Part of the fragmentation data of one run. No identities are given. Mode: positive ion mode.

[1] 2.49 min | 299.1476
1. 299.147;100%
2. 185.082;99%
3. 120.082;53%
4. 153.056;51%
5. 297.133;36%
6. 281.137;33%
7. 170.058;32%
8. 291.041;30%
9. 154.062;29%
10. 125.060;24%

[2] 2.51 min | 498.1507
1. 185.082;100%
2. 153.056;22%
3. 209.083;10%
4. 197.083;8%
5. 227.092;8%
6. 317.086;8%
7. 186.085;8%
8. 170.058;7%
9. 154.063;7%
10. 251.127;6%

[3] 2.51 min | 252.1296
1. 252.129;100%
2. 234.955;77%
3. 116.108;33%
4. 151.008;31%
5. 81.070;29%
6. 107.047;28%
7. 123.117;26%
8. 102.093;26%
9. 151.056;25%
10. 124.103;25%

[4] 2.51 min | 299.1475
1. 185.083;100%
2. 299.148;78%
3. 153.056;70%
4. 98.976;44%
5. 154.062;34%
6. 281.136;30%
7. 169.050;29%
8. 170.057;28%
9. 297.133;28%
10. 167.070;24%

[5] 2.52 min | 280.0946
1. 124.088;100%
2. 108.045;59%
3. 204.045;57%
4. 156.013;44%
5. 92.050;36%
6. 213.114;20%
7. 186.034;14%
8. 125.091;8%
9. 122.072;8%
10. 205.047;6%

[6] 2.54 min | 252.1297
1. 252.129;100%
2. 234.952;45%
3. 250.192;41%
4. 116.107;37%
5. 107.049;35%
6. 148.115;30%
7. 241.041;26%
8. 102.093;25%
9. 132.081;25%
10. 123.120;22%

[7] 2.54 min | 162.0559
1. 116.050;100%
2. 162.056;96%
3. 144.045;82%
4. 89.039;26%
5. 134.059;7%
6. 145.047;6%
7. 117.055;4%
8. 154.041;4%
9. 107.050;3%
10. 105.044;3%

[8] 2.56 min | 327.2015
1. 325.162;100%
2. 89.060;50%
3. 307.152;42%
4. 261.067;38%
5. 307.041;33%
6. 215.140;30%
7. 289.033;29%
8. 133.085;26%
9. 70.066;22%
10. 243.054;22%

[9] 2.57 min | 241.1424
1. 241.143;100%
2. 175.125;72%
3. 221.130;33%
4. 133.076;28%
5. 119.061;23%
6. 217.076;22%
7. 197.093;16%
8. 134.060;15%
9. 106.065;12%
10. 95.049;12%

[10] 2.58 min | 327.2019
1. 325.164;100%
2. 89.060;98%
3. 133.087;41%
4. 307.041;37%
5. 261.063;29%
6. 136.076;28%
7. 289.032;27%
8. 243.054;26%
9. 307.151;25%
10. 217.077;24%

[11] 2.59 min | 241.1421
1. 241.142;100%
2. 175.123;16%
3. 133.076;13%
4. 217.074;12%
5. 197.093;12%
6. 134.061;10%
7. 119.061;10%
8. 199.066;10%
9. 106.066;10%
10. 179.083;9%

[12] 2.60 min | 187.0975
1. 95.086;100%
2. 123.082;68%
3. 79.055;36%
4. 81.071;35%
5. 105.071;25%
6. 86.060;13%
7. 174.988;12%
8. 105.046;11%
9. 93.072;8%
10. 84.960;8%

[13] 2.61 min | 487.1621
1. 301.074;100%
2. 209.079;38%
3. 302.076;16%
4. 241.141;6%
5. 303.072;5%
6. 267.120;5%
7. 210.083;4%

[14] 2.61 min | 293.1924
1. 202.108;100%
2. 145.050;59%
3. 102.092;56%
4. 123.117;34%
5. 81.072;14%
6. 84.082;12%
7. 193.140;10%
8. 203.111;9%
9. 95.086;8%
10. 128.107;8%

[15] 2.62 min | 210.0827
1. 151.064;100%
2. 208.134;56%
3. 152.067;15%
4. 105.034;15%
5. 164.071;8%
6. 174.986;8%
7. 95.051;7%
8. 149.061;6%
9. 156.974;5%
10. 79.055;5%

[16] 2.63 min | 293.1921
1. 202.109;100%
2. 102.092;76%
3. 145.051;63%
4. 123.117;52%
5. 81.070;26%
6. 84.081;15%
7. 203.111;10%
8. 139.041;10%
9. 128.109;10%
10. 99.044;9%

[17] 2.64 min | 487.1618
1. 301.074;100%
2. 209.079;37%
3. 302.077;17%
4. 241.142;6%
5. 267.122;5%
6. 210.082;5%
7. 303.071;5%
8. 144.104;3%

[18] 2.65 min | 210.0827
1. 151.064;100%
2. 208.134;67%
3. 152.067;14%
4. 105.035;12%
5. 164.072;9%
6. 174.988;8%
7. 107.074;6%
8. 156.975;5%
9. 149.061;5%
10. 165.079;4%

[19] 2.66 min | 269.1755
1. 133.101;100%
2. 267.121;92%
3. 219.112;77%
4. 107.087;75%
5. 95.087;65%
6. 105.071;64%
7. 179.108;64%
8. 251.175;54%
9. 175.119;52%
10. 149.097;52%

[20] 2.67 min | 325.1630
1. 325.163;100%
2. 323.147;69%
3. 161.108;46%
4. 181.098;37%
5. 307.154;28%
6. 306.182;28%
7. 163.087;18%
8. 182.097;14%
9. 307.045;13%
10. 305.134;11%

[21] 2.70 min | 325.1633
1. 325.163;100%
2. 181.098;63%
3. 163.088;45%
4. 323.148;32%
5. 307.151;28%
6. 182.099;19%
7. 182.050;14%
8. 138.092;11%
9. 208.030;11%
10. 139.094;10%

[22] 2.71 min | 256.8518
1. 137.061;100%
2. 102.092;92%
3. 202.108;42%
4. 133.065;40%
5. 105.071;39%
6. 145.050;38%
7. 123.117;35%
8. 81.071;21%
9. 84.080;18%
10. 165.091;14%

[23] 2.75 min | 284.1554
1. 265.142;100%
2. 284.156;22%
3. 172.061;17%
4. 266.145;16%
5. 144.065;10%
6. 282.140;6%
7. 247.133;6%
8. 70.067;5%
9. 100.076;4%
10. 105.070;4%

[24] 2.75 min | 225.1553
1. 207.150;100%
2. 181.077;34%
3. 179.157;33%
4. 96.069;31%
5. 199.088;28%
6. 165.140;17%
7. 109.077;17%
8. 174.986;13%
9. 149.100;9%
10. 208.152;9%

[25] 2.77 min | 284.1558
1. 265.142;100%
2. 284.156;39%
3. 266.146;15%
4. 172.062;9%
5. 167.072;7%
6. 144.066;6%
7. 282.142;6%
8. 143.093;6%
9. 136.078;6%
10. 233.073;6%

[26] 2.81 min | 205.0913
1. 163.029;100%
2. 161.066;50%
3. 181.039;46%
4. 139.053;42%
5. 145.018;42%
6. 126.045;39%
7. 183.078;31%
8. 84.961;26%
9. 100.992;25%
10. 119.003;24%

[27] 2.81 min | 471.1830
1. 471.183;100%
2. 234.087;32%
3. 283.152;17%
4. 170.094;11%
5. 259.083;7%
6. 235.091;7%
7. 469.210;6%
8. 441.173;5%
9. 469.240;5%
10. 185.043;5%

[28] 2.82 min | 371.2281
1. 369.189;100%
2. 89.061;92%
3. 110.072;90%
4. 241.040;46%
5. 133.088;41%
6. 223.028;35%
7. 156.078;30%
8. 324.230;27%
9. 129.102;22%
10. 205.020;19%

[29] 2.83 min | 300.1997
1. 216.124;100%
2. 202.109;99%
3. 145.050;72%
4. 143.095;63%
5. 159.067;60%
6. 123.118;44%
7. 99.044;38%
8. 245.151;37%
9. 102.092;28%
10. 84.082;28%

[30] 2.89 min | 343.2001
1. 202.108;100%
2. 145.051;60%
3. 341.194;38%
4. 123.117;20%
5. 199.145;15%
6. 142.123;14%
7. 163.075;13%
8. 255.172;11%
9. 181.050;11%
10. 116.071;11%

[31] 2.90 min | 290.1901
1. 241.039;100%
2. 223.029;81%
3. 145.050;58%
4. 202.106;56%
5. 102.092;42%
6. 205.017;36%
7. 123.118;33%
8. 128.071;25%
9. 81.071;21%
10. 84.082;17%

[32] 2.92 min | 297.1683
1. 297.169;100%
2. 142.123;23%
3. 102.093;22%
4. 128.108;18%
5. 295.156;13%
6. 202.108;13%
7. 192.018;11%
8. 279.163;10%
9. 123.119;10%
10. 159.068;9%

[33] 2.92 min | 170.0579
1. 127.040;100%
2. 133.016;58%
3. 112.016;57%
4. 155.034;44%
5. 124.012;19%
6. 84.020;9%
7. 98.986;9%
8. 128.024;8%
9. 115.006;8%
10. 113.021;8%

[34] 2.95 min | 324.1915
1. 181.098;100%
2. 163.088;62%
3. 231.054;26%
4. 249.066;19%
5. 177.066;13%
6. 149.096;12%
7. 305.136;11%
8. 213.042;10%
9. 322.197;10%
10. 136.076;9%

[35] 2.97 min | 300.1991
1. 231.055;100%
2. 202.108;75%
3. 249.065;64%
4. 102.092;55%
5. 213.044;46%
6. 123.118;40%
7. 145.050;38%
8. 143.118;25%
9. 86.096;22%
10. 216.124;21%

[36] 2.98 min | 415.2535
1. 202.108;100%
2. 89.060;85%
3. 133.087;62%
4. 413.217;42%
5. 231.054;34%
6. 145.051;33%
7. 249.065;32%
8. 259.087;19%
9. 216.126;18%
10. 223.108;15%

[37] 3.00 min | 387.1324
1. 231.055;100%
2. 249.065;83%
3. 213.044;36%
4. 385.220;11%
5. 232.059;11%
6. 195.033;9%
7. 385.183;8%
8. 250.067;6%
9. 367.212;4%
10. 193.039;4%

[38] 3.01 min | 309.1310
1. 234.087;100%
2. 309.133;56%
3. 307.115;24%
4. 219.064;17%
5. 235.090;13%
6. 307.155;12%
7. 122.061;9%
8. 293.139;8%
9. 232.071;8%
10. 189.053;7%

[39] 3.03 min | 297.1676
1. 297.168;100%
2. 218.081;38%
3. 295.153;27%
4. 236.092;24%
5. 232.098;15%
6. 190.087;14%
7. 180.066;9%
8. 260.093;9%
9. 219.086;9%
10. 134.097;9%

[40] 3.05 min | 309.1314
1. 309.131;100%
2. 234.086;99%
3. 307.153;67%
4. 235.089;41%
5. 307.115;38%
6. 217.075;22%
7. 293.135;21%
8. 219.065;21%
9. 290.179;20%
10. 199.063;18%

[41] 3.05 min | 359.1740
1. 235.086;100%
2. 217.075;89%
3. 199.064;33%
4. 236.089;8%
5. 181.054;6%
6. 218.079;6%
7. 233.069;3%

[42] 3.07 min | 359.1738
1. 235.086;100%
2. 217.075;92%
3. 199.065;36%
4. 236.090;8%
5. 181.054;7%
6. 218.079;7%
7. 200.068;4%
8. 233.070;3%

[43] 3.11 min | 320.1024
1. 164.071;100%
2. 136.076;37%
3. 124.076;34%
4. 159.090;24%
5. 167.072;21%
6. 98.975;20%
7. 132.080;17%
8. 182.083;15%
9. 122.061;12%
10. 187.076;12%

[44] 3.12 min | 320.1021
1. 164.071;100%
2. 136.076;38%
3. 124.076;29%
4. 159.093;17%
5. 194.104;17%
6. 182.082;13%
7. 132.080;11%
8. 167.070;8%
9. 98.975;8%
10. 193.096;7%

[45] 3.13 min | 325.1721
1. 164.071;100%
2. 136.076;39%
3. 124.076;18%
4. 182.082;16%
5. 165.074;9%
6. 323.147;6%
7. 137.079;4%

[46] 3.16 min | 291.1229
1. 291.122;100%
2. 215.023;28%
3. 197.013;23%
4. 161.066;23%
5. 207.055;21%
6. 269.115;21%
7. 139.052;20%
8. 233.070;19%
9. 163.029;16%
10. 179.001;15%

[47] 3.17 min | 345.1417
1. 345.142;100%
2. 204.063;52%
3. 181.050;21%
4. 207.051;18%
5. 163.076;14%
6. 167.072;14%
7. 105.034;13%
8. 132.076;12%
9. 215.023;11%
10. 86.098;10%

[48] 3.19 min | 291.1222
1. 291.120;100%
2. 215.024;55%
3. 197.013;41%
4. 179.002;19%
5. 160.992;13%
6. 261.101;13%
7. 109.101;12%
8. 125.060;12%
9. 181.044;11%
10. 95.087;10%

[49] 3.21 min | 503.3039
1. 89.060;100%
2. 133.086;92%
3. 275.083;34%
4. 501.266;30%
5. 501.233;26%
6. 265.144;25%
7. 177.112;22%
8. 86.097;21%
9. 247.091;21%
10. 265.105;20%

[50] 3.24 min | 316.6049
1. 149.061;100%
2. 249.113;59%
3. 167.070;44%
4. 98.976;41%
5. 159.082;39%
6. 105.034;32%
7. 151.041;32%
8. 247.086;31%
9. 187.074;28%
10. 229.075;25%

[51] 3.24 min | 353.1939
1. 351.177;100%
2. 353.193;90%
3. 164.071;18%
4. 333.167;12%
5. 210.114;11%
6. 136.077;10%
7. 293.138;8%
8. 249.112;6%
9. 165.054;5%
10. 229.039;5%

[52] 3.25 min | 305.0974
1. 180.102;100%
2. 167.070;65%
3. 136.076;65%
4. 164.072;48%
5. 110.073;37%
6. 249.109;37%
7. 247.084;35%
8. 98.976;34%
9. 181.049;33%
10. 187.076;32%

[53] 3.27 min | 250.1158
1. 159.081;100%
2. 129.070;85%
3. 141.070;55%
4. 204.078;53%
5. 170.073;53%
6. 157.065;52%
7. 144.057;51%
8. 203.071;49%
9. 128.062;48%
10. 187.076;43%

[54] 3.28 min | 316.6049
1. 149.060;100%
2. 167.070;51%
3. 249.112;45%
4. 98.976;44%
5. 159.087;42%
6. 105.034;32%
7. 187.076;32%
8. 110.976;25%
9. 219.102;23%
10. 232.026;23%

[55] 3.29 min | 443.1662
1. 443.167;100%
2. 249.112;66%
3. 441.243;22%
4. 250.115;22%
5. 187.078;14%
6. 159.080;10%
7. 229.155;9%
8. 251.118;9%
9. 219.104;9%
10. 167.070;9%

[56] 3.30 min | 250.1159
1. 159.081;100%
2. 129.070;81%
3. 204.078;58%
4. 157.065;58%
5. 141.070;57%
6. 203.071;56%
7. 170.074;52%
8. 128.063;51%
9. 144.057;50%
10. 131.086;43%

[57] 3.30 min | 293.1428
1. 293.140;100%
2. 207.055;56%
3. 251.081;49%
4. 271.131;39%
5. 185.084;37%
6. 277.096;36%
7. 233.070;35%
8. 291.121;35%
9. 161.066;34%
10. 163.029;31%

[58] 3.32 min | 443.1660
1. 443.167;100%
2. 249.112;76%
3. 441.243;69%
4. 441.212;49%
5. 229.156;34%
6. 250.117;16%
7. 301.130;16%
8. 251.120;16%
9. 440.234;14%
10. 187.141;12%

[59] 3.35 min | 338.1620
1. 335.656;100%
2. 336.155;64%
3. 207.055;45%
4. 338.162;45%
5. 320.187;37%
6. 208.058;35%
7. 251.080;34%
8. 163.029;33%
9. 120.082;32%
10. 124.076;32%

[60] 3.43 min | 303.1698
1. 180.102;100%
2. 124.076;30%
3. 245.071;27%
4. 227.059;17%
5. 138.092;15%
6. 263.079;14%
7. 121.088;11%
8. 181.105;9%
9. 120.080;9%
10. 209.118;8%

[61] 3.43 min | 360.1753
1. 216.122;100%
2. 245.071;98%
3. 263.081;89%
4. 86.096;75%
5. 202.108;74%
6. 360.177;70%
7. 99.044;61%
8. 357.668;60%
9. 159.066;56%
10. 143.094;47%

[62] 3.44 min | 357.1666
1. 216.123;100%
2. 202.108;61%
3. 357.168;57%
4. 159.066;49%
5. 143.095;45%
6. 123.117;36%
7. 355.174;35%
8. 355.208;31%
9. 86.097;27%
10. 145.050;26%

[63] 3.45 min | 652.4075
1. 133.086;100%
2. 177.112;46%
3. 89.060;46%
4. 635.382;21%
5. 652.407;12%
6. 221.139;10%
7. 636.385;8%
8. 134.090;8%
9. 307.151;7%
10. 175.097;6%

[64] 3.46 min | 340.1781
1. 164.071;100%
2. 340.179;94%
3. 165.075;61%
4. 337.670;61%
5. 181.050;58%
6. 136.075;49%
7. 338.164;49%
8. 233.070;44%
9. 207.054;43%
10. 338.200;36%

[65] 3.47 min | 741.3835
1. 741.384;100%

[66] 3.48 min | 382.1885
1. 382.189;100%
2. 379.682;46%
3. 260.126;24%
4. 379.179;23%
5. 380.180;19%
6. 245.070;16%
7. 347.165;16%
8. 357.670;15%
9. 349.183;14%
10. 365.192;14%

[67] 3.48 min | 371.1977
1. 369.223;100%
2. 272.186;64%
3. 369.192;52%
4. 215.128;46%
5. 351.216;30%
6. 99.045;25%
7. 89.060;22%
8. 245.071;22%
9. 283.095;19%
10. 133.099;19%

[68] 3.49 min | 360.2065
1. 89.060;100%
2. 99.044;93%
3. 133.086;85%
4. 251.080;73%
5. 87.044;69%
6. 207.055;62%
7. 337.169;57%
8. 163.077;56%
9. 204.063;54%
10. 161.064;53%

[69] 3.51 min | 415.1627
1. 263.080;100%
2. 245.070;95%
3. 227.059;33%
4. 264.084;12%
5. 246.073;10%
6. 415.164;8%
7. 209.049;7%
8. 281.091;6%
9. 189.044;5%
10. 228.061;4%

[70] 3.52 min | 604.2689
1. 415.163;100%
2. 263.080;55%
3. 245.070;30%
4. 416.166;20%
5. 227.059;9%
6. 264.084;5%
7. 433.173;5%
8. 417.167;4%
9. 281.091;3%

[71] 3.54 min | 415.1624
1. 263.080;100%
2. 245.070;98%
3. 227.060;36%
4. 264.085;13%
5. 246.072;12%
6. 209.050;8%
7. 415.164;6%
8. 281.091;5%
9. 189.043;5%
10. 228.063;4%

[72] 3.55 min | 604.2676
1. 415.162;100%
2. 263.080;84%
3. 245.070;40%
4. 416.166;17%
5. 180.102;17%
6. 227.059;12%
7. 307.150;11%
8. 264.083;8%
9. 417.174;6%
10. 181.050;5%

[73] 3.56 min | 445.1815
1. 445.181;100%
2. 180.101;13%
3. 141.066;9%
4. 107.050;9%
5. 268.097;8%
6. 299.139;6%
7. 317.150;6%
8. 321.203;5%
9. 302.177;4%
10. 249.103;4%

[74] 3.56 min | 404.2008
1. 404.201;100%
2. 401.695;31%
3. 167.070;29%
4. 401.192;24%
5. 391.193;15%
6. 251.081;13%
7. 89.060;11%
8. 349.182;11%
9. 99.044;11%
10. 347.166;10%

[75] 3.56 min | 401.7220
1. 167.070;100%
2. 89.060;95%
3. 391.192;79%
4. 133.085;78%
5. 245.070;73%
6. 263.080;69%
7. 379.180;62%
8. 207.055;62%
9. 393.209;60%
10. 349.183;56%

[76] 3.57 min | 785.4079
1. 785.409;100%
2. 501.207;2%
3. 133.086;1%
4. 307.150;1%
5. 445.182;1%
6. 89.060;1%
7. 177.113;1%
8. 502.211;1%
9. 309.173;1%
10. 304.140;1%

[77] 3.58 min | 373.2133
1. 89.060;100%
2. 109.101;77%
3. 135.117;76%
4. 133.087;69%
5. 193.159;64%
6. 211.169;63%
7. 107.049;47%
8. 175.148;35%
9. 137.096;29%
10. 233.123;29%

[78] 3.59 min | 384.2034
1. 249.100;100%
2. 384.203;99%
3. 231.090;74%
4. 258.136;36%
5. 208.133;29%
6. 381.698;28%
7. 107.049;27%
8. 213.080;24%
9. 381.194;24%
10. 89.059;22%

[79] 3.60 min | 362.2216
1. 107.049;100%
2. 89.061;87%
3. 273.123;61%
4. 301.117;52%
5. 360.228;46%
6. 124.076;42%
7. 163.078;41%
8. 149.098;38%
9. 133.086;35%
10. 206.119;34%

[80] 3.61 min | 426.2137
1. 426.214;100%
2. 423.205;25%
3. 423.707;24%
4. 424.208;9%
5. 391.192;8%
6. 89.060;7%
7. 393.207;6%
8. 347.167;6%
9. 349.181;6%
10. 305.156;6%

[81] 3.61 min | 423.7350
1. 180.103;100%
2. 133.086;91%
3. 89.060;83%
4. 391.193;77%
5. 421.217;74%
6. 251.080;71%
7. 349.182;67%
8. 393.209;67%
9. 99.044;65%
10. 277.095;61%

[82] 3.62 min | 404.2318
1. 89.060;100%
2. 133.086;88%
3. 251.080;40%
4. 381.193;39%
5. 277.097;38%
6. 177.114;34%
7. 207.054;30%
8. 233.069;27%
9. 87.044;26%
10. 196.086;24%

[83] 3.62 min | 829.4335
1. 829.434;100%
2. 133.086;1%
3. 89.060;1%
4. 177.113;1%

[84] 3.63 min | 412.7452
1. 411.232;100%
2. 410.221;89%
3. 89.060;39%
4. 133.086;38%
5. 167.071;38%
6. 120.081;29%
7. 289.117;28%
8. 393.213;19%
9. 87.046;19%
10. 99.044;18%

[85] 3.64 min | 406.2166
1. 406.216;100%
2. 403.709;30%
3. 403.209;22%
4. 89.060;20%
5. 133.086;18%
6. 404.209;12%
7. 177.112;11%
8. 251.081;8%
9. 277.096;8%
10. 207.054;7%

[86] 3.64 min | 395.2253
1. 393.193;100%
2. 89.060;76%
3. 133.087;59%
4. 180.102;35%
5. 392.197;35%
6. 177.112;29%
7. 107.050;21%
8. 377.281;16%
9. 167.071;15%
10. 124.085;14%

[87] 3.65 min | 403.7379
1. 89.060;100%
2. 133.086;94%
3. 251.080;44%
4. 177.113;39%
5. 381.194;36%
6. 233.069;35%
7. 277.096;35%
8. 207.055;29%
9. 218.100;28%
10. 196.086;26%

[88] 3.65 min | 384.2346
1. 180.101;100%
2. 382.224;64%
3. 89.060;57%
4. 175.123;53%
5. 133.086;50%
6. 382.190;47%
7. 261.133;45%
8. 365.193;35%
9. 368.198;33%
10. 381.222;32%

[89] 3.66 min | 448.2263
1. 448.227;100%
2. 445.219;28%
3. 445.720;16%
4. 233.077;10%
5. 446.222;7%
6. 391.193;6%
7. 435.219;6%
8. 393.207;5%
9. 89.060;5%
10. 349.182;5%

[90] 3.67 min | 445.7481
1. 233.078;100%
2. 234.082;14%

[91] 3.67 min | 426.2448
1. 89.060;100%
2. 133.086;94%
3. 300.133;86%
4. 180.102;62%
5. 423.233;58%
6. 301.120;47%
7. 177.112;43%
8. 403.206;40%
9. 233.072;39%
10. 304.092;38%

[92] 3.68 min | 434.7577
1. 181.049;100%
2. 233.079;75%
3. 225.146;65%
4. 167.070;62%
5. 133.086;38%
6. 89.060;37%
7. 433.213;23%
8. 149.060;22%
9. 180.101;21%
10. 432.309;20%

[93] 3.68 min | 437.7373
1. 181.049;100%
2. 233.079;50%
3. 167.070;48%
4. 435.230;43%
5. 225.146;40%
6. 180.102;26%
7. 89.060;24%
8. 133.086;20%
9. 149.061;15%
10. 107.049;13%

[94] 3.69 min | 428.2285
1. 428.229;100%
2. 425.221;31%
3. 425.722;20%
4. 426.220;15%
5. 133.086;13%
6. 89.060;12%
7. 177.112;9%
8. 304.092;8%
9. 251.079;7%
10. 277.094;6%

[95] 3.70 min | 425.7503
1. 133.086;100%
2. 89.060;89%
3. 423.231;82%
4. 423.205;67%
5. 177.111;42%
6. 251.080;41%
7. 300.133;35%
8. 304.092;30%
9. 403.209;29%
10. 240.112;29%

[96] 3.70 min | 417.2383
1. 167.070;100%
2. 181.050;39%
3. 149.060;19%
4. 173.060;18%
5. 89.060;18%
6. 133.086;12%
7. 293.149;12%
8. 233.079;11%
9. 168.074;11%
10. 220.134;8%

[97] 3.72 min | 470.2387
1. 470.239;100%
2. 467.230;25%
3. 467.732;14%
4. 468.306;9%
5. 263.125;8%
6. 468.233;7%
7. 89.060;5%
8. 435.216;5%
9. 156.077;5%
10. 437.232;5%

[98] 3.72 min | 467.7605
1. 89.059;100%
2. 133.086;98%
3. 156.077;84%
4. 465.242;66%
5. 435.218;57%
6. 99.044;56%
7. 393.210;54%
8. 349.183;49%
9. 391.193;48%
10. 177.113;48%

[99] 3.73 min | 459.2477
1. 456.307;100%
2. 89.060;99%
3. 133.086;90%
4. 180.102;56%
5. 233.078;51%
6. 99.045;49%
7. 437.232;47%
8. 457.309;46%
9. 435.217;45%
10. 393.206;43%

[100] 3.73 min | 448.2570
1. 133.086;100%
2. 89.060;93%
3. 177.112;65%
4. 180.101;27%
5. 251.080;26%
6. 425.224;26%
7. 166.090;25%
8. 277.094;25%
9. 446.326;24%
10. 445.219;24%

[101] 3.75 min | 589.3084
1. 589.309;100%
2. 586.300;57%
3. 586.802;32%
4. 587.303;15%
5. 393.208;6%
6. 437.233;6%
7. 89.060;5%
8. 133.086;5%
9. 349.181;5%
10. 587.805;4%

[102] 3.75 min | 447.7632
1. 133.086;100%
2. 89.060;93%
3. 177.113;53%
4. 445.219;31%
5. 251.080;28%
6. 144.078;27%
7. 166.088;24%
8. 277.098;24%
9. 180.101;21%
10. 233.073;18%

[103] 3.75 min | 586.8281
1. 133.086;100%
2. 341.146;85%
3. 89.060;73%
4. 393.208;56%
5. 437.233;54%
6. 349.182;42%
7. 261.130;38%
8. 481.259;37%
9. 305.157;34%
10. 177.113;28%

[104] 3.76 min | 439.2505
1. 437.248;100%
2. 133.086;18%
3. 89.059;16%
4. 301.096;13%
5. 180.102;13%
6. 436.234;11%
7. 249.112;11%
8. 177.112;10%
9. 124.079;6%
10. 80.055;5%

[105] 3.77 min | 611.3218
1. 611.322;100%
2. 608.314;54%
3. 608.815;32%
4. 609.316;17%
5. 437.233;5%
6. 133.086;5%
7. 609.818;5%
8. 393.208;4%
9. 89.060;4%
10. 349.183;4%

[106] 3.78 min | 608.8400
1. 133.086;100%
2. 89.060;68%
3. 437.233;52%
4. 393.208;52%
5. 349.181;49%
6. 305.155;39%
7. 481.258;39%
8. 177.112;33%
9. 261.131;33%
10. 367.207;27%

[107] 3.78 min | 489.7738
1. 133.086;100%
2. 89.060;69%
3. 180.101;47%
4. 487.345;36%
5. 177.113;30%
6. 227.128;30%
7. 111.044;29%
8. 301.095;27%
9. 99.044;26%
10. 267.119;26%

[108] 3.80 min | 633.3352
1. 633.335;100%
2. 630.326;54%
3. 630.828;33%
4. 631.329;15%
5. 631.831;5%
6. 133.086;5%
7. 89.060;4%
8. 437.232;4%
9. 393.207;4%
10. 349.181;3%

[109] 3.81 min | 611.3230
1. 611.322;100%
2. 608.314;47%
3. 608.814;31%
4. 609.316;18%
5. 133.086;16%
6. 89.060;12%
7. 177.112;5%
8. 437.232;5%
9. 481.260;5%
10. 393.207;4%

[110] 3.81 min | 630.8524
1. 133.086;100%
2. 89.060;73%
3. 437.232;48%
4. 393.208;40%
5. 481.259;39%
6. 305.156;36%
7. 177.112;35%
8. 349.182;34%
9. 261.132;29%
10. 608.314;25%

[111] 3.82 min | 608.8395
1. 133.086;100%
2. 89.060;66%
3. 180.101;36%
4. 359.159;33%
5. 177.112;29%
6. 466.230;23%
7. 155.070;21%
8. 303.168;21%
9. 482.227;18%
10. 437.234;17%

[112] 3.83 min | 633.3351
1. 633.334;100%
2. 630.326;45%
3. 630.828;28%
4. 631.329;13%
5. 133.086;6%
6. 89.060;5%
7. 631.830;4%
8. 481.258;4%
9. 437.233;4%
10. 393.207;3%

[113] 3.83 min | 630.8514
1. 133.086;100%
2. 89.060;63%
3. 437.233;40%
4. 481.259;38%
5. 393.208;34%
6. 177.112;33%
7. 305.156;27%
8. 349.182;26%
9. 525.287;23%
10. 87.044;19%

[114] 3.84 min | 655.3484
1. 655.348;100%
2. 652.339;47%
3. 652.841;30%
4. 653.341;14%
5. 653.843;5%
6. 133.086;5%
7. 437.233;3%
8. 481.259;3%
9. 89.060;3%
10. 393.208;3%

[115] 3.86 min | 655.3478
1. 655.347;100%
2. 652.339;40%
3. 652.840;26%
4. 653.342;12%
5. 133.086;5%
6. 653.844;4%
7. 481.259;3%
8. 437.233;3%
9. 89.060;3%
10. 393.208;3%

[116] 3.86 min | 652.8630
1. 133.086;100%
2. 89.060;64%
3. 437.233;48%
4. 481.258;44%
5. 177.112;35%
6. 393.208;32%
7. 305.156;29%
8. 525.284;28%
9. 349.181;26%
10. 261.130;21%

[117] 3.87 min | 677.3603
1. 677.360;100%
2. 674.351;40%
3. 674.853;29%
4. 675.354;13%
5. 133.086;6%
6. 675.855;4%
7. 89.060;4%
8. 437.234;3%
9. 481.258;3%
10. 393.207;3%

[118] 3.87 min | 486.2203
1. 345.144;100%
2. 349.138;76%
3. 484.300;68%
4. 168.066;58%
5. 138.091;46%
6. 182.081;40%
7. 289.118;26%
8. 346.147;22%
9. 156.077;17%
10. 350.141;17%

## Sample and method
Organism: Homo sapiens
Acquired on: impact
Material: Urine
Method: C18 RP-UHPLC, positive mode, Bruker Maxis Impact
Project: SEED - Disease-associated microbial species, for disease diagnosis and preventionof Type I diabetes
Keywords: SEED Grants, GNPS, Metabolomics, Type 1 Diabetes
